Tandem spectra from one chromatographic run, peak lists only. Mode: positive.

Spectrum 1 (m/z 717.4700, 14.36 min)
116.067 : 7
182.232 : 5
244.169 : 5
272.172 : 6
280.192 : 5
367.190 : 14
375.254 : 6
388.231 : 11
449.259 : 5
471.331 : 9
497.362 : 5
531.512 : 5
593.394 : 7
600.359 : 6
633.528 : 7
651.445 : 6
673.520 : 10
717.481 : 100

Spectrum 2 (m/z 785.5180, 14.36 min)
117.089 : 4
239.201 : 4
311.150 : 4
360.755 : 5
540.379 : 4
570.057 : 6
580.533 : 4
587.422 : 4
704.917 : 4
739.641 : 4
740.510 : 4
741.671 : 4
757.479 : 7
785.530 : 100

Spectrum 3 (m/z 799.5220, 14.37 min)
157.121 : 11
172.094 : 19
251.164 : 13
267.077 : 9
307.268 : 16
317.179 : 21
403.222 : 10
496.809 : 11
517.394 : 13
555.536 : 10
603.413 : 13
653.767 : 10
696.469 : 10
761.503 : 10
770.621 : 12
771.512 : 12
797.498 : 10
799.524 : 100

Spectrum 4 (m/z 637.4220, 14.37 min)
81.030 : 39
139.148 : 39
262.174 : 34
314.223 : 31
333.217 : 54
359.336 : 31
369.128 : 36
369.318 : 37
502.842 : 100
533.873 : 44
569.443 : 51
581.222 : 36
591.393 : 32
593.582 : 58
619.511 : 39

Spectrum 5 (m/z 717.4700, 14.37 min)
117.085 : 6
217.179 : 6
233.170 : 11
252.184 : 6
310.207 : 6
321.214 : 13
365.349 : 6
438.272 : 6
487.336 : 5
545.365 : 6
557.456 : 5
586.538 : 11
636.955 : 5
649.248 : 7
675.902 : 5
676.256 : 7
700.545 : 5
717.478 : 100

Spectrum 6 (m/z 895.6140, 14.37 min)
214.154 : 2
302.145 : 2
307.096 : 2
359.763 : 2
447.290 : 2
512.544 : 2
526.356 : 2
601.620 : 2
630.438 : 3
685.443 : 2
704.939 : 2
726.483 : 2
731.015 : 2
799.817 : 2
859.586 : 2
861.043 : 2
874.258 : 2
895.616 : 100

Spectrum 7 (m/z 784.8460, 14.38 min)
115.084 : 22
234.181 : 15
251.182 : 15
291.216 : 16
310.164 : 16
337.251 : 20
427.710 : 13
511.401 : 16
536.289 : 16
541.473 : 13
545.500 : 20
579.530 : 13
641.965 : 33
645.692 : 43
756.481 : 14
765.274 : 24
770.537 : 15
784.835 : 100

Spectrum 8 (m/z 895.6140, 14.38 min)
183.149 : 5
186.120 : 3
229.075 : 2
273.200 : 2
324.210 : 2
408.215 : 3
578.422 : 2
687.434 : 2
691.706 : 3
692.736 : 3
706.942 : 3
770.180 : 2
854.511 : 6
873.554 : 2
879.161 : 2
895.619 : 100

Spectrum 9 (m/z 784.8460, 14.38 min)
137.101 : 33
157.108 : 42
247.048 : 49
251.198 : 47
321.190 : 49
331.224 : 36
361.962 : 36
467.400 : 58
469.337 : 35
503.365 : 36
585.539 : 100
590.516 : 45
646.512 : 56
656.936 : 35
698.526 : 45
756.842 : 93

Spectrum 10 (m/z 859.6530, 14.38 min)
101.096 : 7
129.054 : 6
156.984 : 6
242.185 : 7
313.247 : 10
319.284 : 24
367.258 : 6
390.249 : 6
465.348 : 7
483.305 : 6
519.350 : 9
554.313 : 6
628.494 : 7
669.453 : 6
680.653 : 6
718.130 : 7
816.885 : 6
859.662 : 100

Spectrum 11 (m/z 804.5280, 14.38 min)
175.126 : 5
197.081 : 5
427.420 : 5
465.550 : 6
558.850 : 12
589.507 : 6
658.408 : 8
660.584 : 6
666.885 : 14
703.758 : 8
716.799 : 6
728.607 : 5
741.494 : 5
763.716 : 5
764.488 : 9
797.565 : 7
804.536 : 100

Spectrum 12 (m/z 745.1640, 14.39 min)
333.286 : 54
347.258 : 91
382.221 : 43
422.264 : 57
440.265 : 43
459.299 : 72
460.942 : 54
475.232 : 46
499.336 : 52
508.496 : 52
609.404 : 78
645.560 : 72
676.329 : 61
683.672 : 72
687.548 : 43
704.460 : 46
721.462 : 48
726.808 : 100

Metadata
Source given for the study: cover crops
Preparation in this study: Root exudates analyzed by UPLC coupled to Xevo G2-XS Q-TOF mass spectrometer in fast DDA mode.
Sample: material: root exudate
Project: CoverCrop RootExudates LCMS/MS DDA
Accession: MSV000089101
